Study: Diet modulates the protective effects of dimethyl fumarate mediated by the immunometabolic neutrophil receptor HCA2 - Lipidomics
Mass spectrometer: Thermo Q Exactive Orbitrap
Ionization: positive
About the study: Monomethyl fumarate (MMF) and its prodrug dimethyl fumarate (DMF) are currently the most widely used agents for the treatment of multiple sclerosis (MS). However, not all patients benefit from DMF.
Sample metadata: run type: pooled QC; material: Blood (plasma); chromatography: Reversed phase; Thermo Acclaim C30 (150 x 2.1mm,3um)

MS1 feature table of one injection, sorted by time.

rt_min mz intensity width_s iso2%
11.61 767.6082 1.9e5 9 -
11.61 389.9730 1.1e5 13 -
11.64 824.6146 3.5e6 16 -
11.64 603.5353 3.0e6 13 -
11.64 718.5753 2.6e6 19 -
11.64 748.5868 2.1e6 18 15
11.64 766.5379 1.4e6 11 -
11.64 835.6668 1.1e6 12 -
11.64 745.6240 7.9e5 14 -
11.64 740.5560 5.2e5 14 -
11.64 856.5055 4.5e5 11 -
11.64 1530.1489 4.2e5 9 49
11.64 752.5619 4.1e5 13 -
11.64 1464.8582 2.6e5 20 -
11.64 857.6495 2.5e5 7 -
11.64 771.5732 2.1e5 14 -
11.64 1459.9048 2.1e5 10 -
11.64 758.6051 1.8e5 12 -
11.64 857.5868 1.4e5 9 -
11.66 788.5185 7.3e5 11 -
11.66 689.5133 5.1e5 13 -
11.66 834.0937 4.8e5 13 -
11.66 1442.8731 3.6e5 17 -
11.66 924.4963 3.4e5 11 -
11.66 1226.3873 2.3e5 17 -
11.66 886.5915 2.3e5 10 -
11.71 862.6321 4.9e6 15 22
11.71 844.6191 1.2e6 18 -
11.71 884.6149 8.2e5 13 -
11.71 1062.5642 7.2e5 19 22
11.71 846.6361 6.1e5 13 -
11.71 1580.1599 4.7e5 8 61
11.71 781.6450 4.0e5 15 -
11.71 1130.5503 3.6e5 23 -
11.71 792.5881 3.4e5 21 -
11.71 984.5434 2.8e5 17 -
11.71 631.5656 2.4e5 15 -
11.71 1198.5357 2.3e5 21 -
11.71 684.5584 2.2e5 8 -
11.71 1052.5312 1.9e5 23 -
11.71 1008.5882 1.9e5 19 -
11.71 1076.5802 1.8e5 11 -
11.74 796.5838 3.6e6 19 -
11.74 744.5908 3.4e6 17 -
11.74 770.6071 2.0e6 21 -
11.74 1644.1920 2.0e6 14 -
11.74 1620.1913 1.9e6 13 106
11.74 1694.2075 1.8e6 13 80
11.74 874.5720 1.6e6 14 -
11.74 994.5751 1.3e6 19 22
11.74 1252.4029 1.2e6 13 -
11.74 943.5748 9.7e5 17 -
11.74 916.5574 9.0e5 14 57
11.74 766.5732 6.0e5 17 -
11.74 895.6658 5.9e5 14 -
11.74 940.6025 5.4e5 14 -
11.74 822.0948 4.4e5 17 -
11.74 859.1009 3.9e5 14 -
11.74 1688.1735 3.7e5 13 -
11.74 1656.2297 3.6e5 10 -
11.74 1658.2188 3.5e5 14 -
11.74 1282.3816 3.4e5 14 -
11.74 1251.3944 3.3e5 20 -
11.74 1274.3929 3.2e5 13 -
11.74 1465.8612 3.1e5 13 -
11.74 1712.1769 3.1e5 13 -
11.74 1298.3961 2.9e5 10 -
11.74 1630.2132 2.5e5 13 -
11.74 1329.8822 2.5e5 10 -
11.74 988.5604 2.0e5 22 -
11.74 1096.5210 1.9e5 27 -
11.74 1011.5645 1.9e5 19 -
11.74 1144.5653 1.6e5 20 -
11.74 1225.5857 1.4e5 16 -
11.77 1670.2074 4.7e6 10 80
11.77 1646.2055 4.1e6 16 -
11.77 1624.2246 2.4e6 13 51
11.77 970.5745 1.9e6 28 -
11.77 850.5728 1.5e6 17 23
11.77 1598.2101 1.5e6 13 46
11.77 842.6025 1.2e6 20 -
11.77 847.0985 1.1e6 16 -
11.77 919.5766 1.1e6 23 18
11.77 864.5713 7.9e5 23 16
11.77 1264.4031 7.6e5 13 -
11.77 916.6019 7.0e5 22 -
11.77 1239.3952 6.8e5 13 -
11.77 835.1013 6.6e5 14 -
11.77 1738.1918 6.4e5 10 80
11.77 1608.1933 4.9e5 16 97
11.77 744.2077 4.7e5 10 -
11.77 1632.2053 4.1e5 17 -
11.77 1286.3949 4.0e5 11 -
11.77 1299.4034 4.0e5 13 -
11.77 1634.2112 3.6e5 10 -
11.77 813.7225 3.4e5 17 -
11.77 1587.2102 3.4e5 10 -
11.77 1261.3878 3.2e5 14 -
11.77 1658.7051 3.1e5 10 -
11.77 775.5299 2.8e5 14 -
11.77 1040.5677 2.6e5 17 -
11.77 1320.3900 2.6e5 10 -
11.77 1072.5144 2.3e5 20 -
11.77 1669.1876 2.3e5 17 -
11.77 1646.7032 2.3e5 13 -
11.77 1308.8860 2.2e5 20 -
11.77 932.5608 2.2e5 20 -
11.77 1201.5838 2.1e5 24 -
11.77 829.6817 2.1e5 16 -
11.77 811.1022 2.0e5 17 -
11.77 881.5579 1.8e5 19 -
11.77 1203.5999 1.8e5 17 -
11.77 1124.5390 1.4e5 26 -
11.77 1057.5469 1.3e5 19 -
11.82 776.5600 2.9e6 14 17
11.82 812.5375 1.7e6 20 -
11.82 812.5554 1.4e6 19 -
11.82 812.5152 6.8e5 19 -
11.82 798.5423 4.4e5 14 -
11.82 1048.5189 3.0e5 9 -
11.82 984.5895 2.7e5 27 -
11.82 1028.5319 2.5e5 27 -
11.82 896.5682 2.3e5 19 -
11.82 820.5209 1.9e5 15 -
11.82 1032.5454 1.8e5 23 -
11.82 962.5491 1.8e5 39 -
11.87 892.5576 1.0e6 27 -
11.87 797.6555 9.1e5 13 -
11.87 871.6644 5.2e5 26 -
11.87 1174.5383 2.5e5 28 -
11.87 1295.3866 2.2e5 13 -
11.87 987.5653 2.2e5 18 -
11.87 819.6373 1.6e5 15 -
11.87 965.5601 1.5e5 10 -
11.87 1016.5659 1.3e5 20 -
11.87 952.5610 1.2e5 18 -
11.92 1038.5622 8.8e5 29 -
11.92 829.6055 4.9e5 14 -
11.92 856.5436 3.3e5 12 -
11.92 972.5824 3.0e5 19 -
11.92 1052.5795 2.5e5 18 -
11.92 1120.5684 2.2e5 17 -
11.92 803.5907 1.9e5 10 -
11.92 1164.5071 1.6e5 22 -
11.92 587.5403 1.4e5 10 -
11.95 742.5740 2.4e6 15 -
11.95 613.5562 1.3e6 15 -
11.95 816.5883 9.8e5 17 -
11.95 791.6156 6.5e5 21 -
11.95 1106.5505 6.4e5 28 16
11.95 960.5442 3.5e5 27 -
11.95 629.5513 3.1e5 15 -
11.95 655.5659 2.0e5 16 -
11.95 1055.5532 1.8e5 14 -
11.95 884.5734 1.4e5 14 -
11.95 1123.5424 1.3e5 18 -
11.95 1081.5378 1.1e5 22 -
11.95 910.5901 1.1e5 16 -
12.00 828.6313 2.0e5 14 -
12.00 1580.1984 1.4e5 12 64
12.00 1555.1840 1.2e5 11 -
12.00 872.5399 1.0e5 16 -
12.00 1098.5205 9.9e4 16 -
12.02 1175.5417 1.6e5 22 -
12.02 389.9732 1.5e5 51 -
12.02 1242.5253 1.5e5 21 -
12.02 1486.9194 1.3e5 5 -
12.02 866.6557 1.2e5 18 -
12.05 768.5897 4.6e6 20 -
12.05 1468.8925 2.1e5 12 -
12.05 982.5758 2.1e5 16 -
12.05 746.5381 1.8e5 14 -
12.05 1490.8721 1.7e5 9 -
12.05 639.5728 1.6e5 14 -
12.05 853.5684 1.4e5 24 -
12.05 746.6640 1.3e5 18 -
12.05 972.5452 1.3e5 19 -
12.05 873.6602 1.2e5 24 -
12.08 846.5992 2.5e6 16 -
12.08 914.5873 6.7e5 20 -
12.08 771.6405 3.1e5 11 -
12.08 793.6217 1.1e5 16 -
12.10 904.5602 1.6e5 14 -
12.10 746.5521 1.3e5 14 -
12.10 1050.5637 1.3e5 12 -
12.10 827.6659 1.1e5 12 -
12.10 1121.5729 1.0e5 8 -
12.13 563.4658 4.6e5 14 -
12.13 861.6860 1.5e5 14 -
12.15 794.5717 4.8e5 13 -
12.18 631.5676 6.9e5 13 -
12.18 691.5294 3.7e5 9 -
12.18 913.5797 2.6e5 13 -
12.18 702.5455 2.5e5 15 -
12.18 935.5662 1.8e5 11 -
12.18 546.4895 1.7e5 15 -
12.18 653.5513 1.1e5 11 -
12.18 316.1882 1.0e5 49 -
12.22 770.5708 2.4e5 11 -
12.22 908.6244 2.1e5 13 -
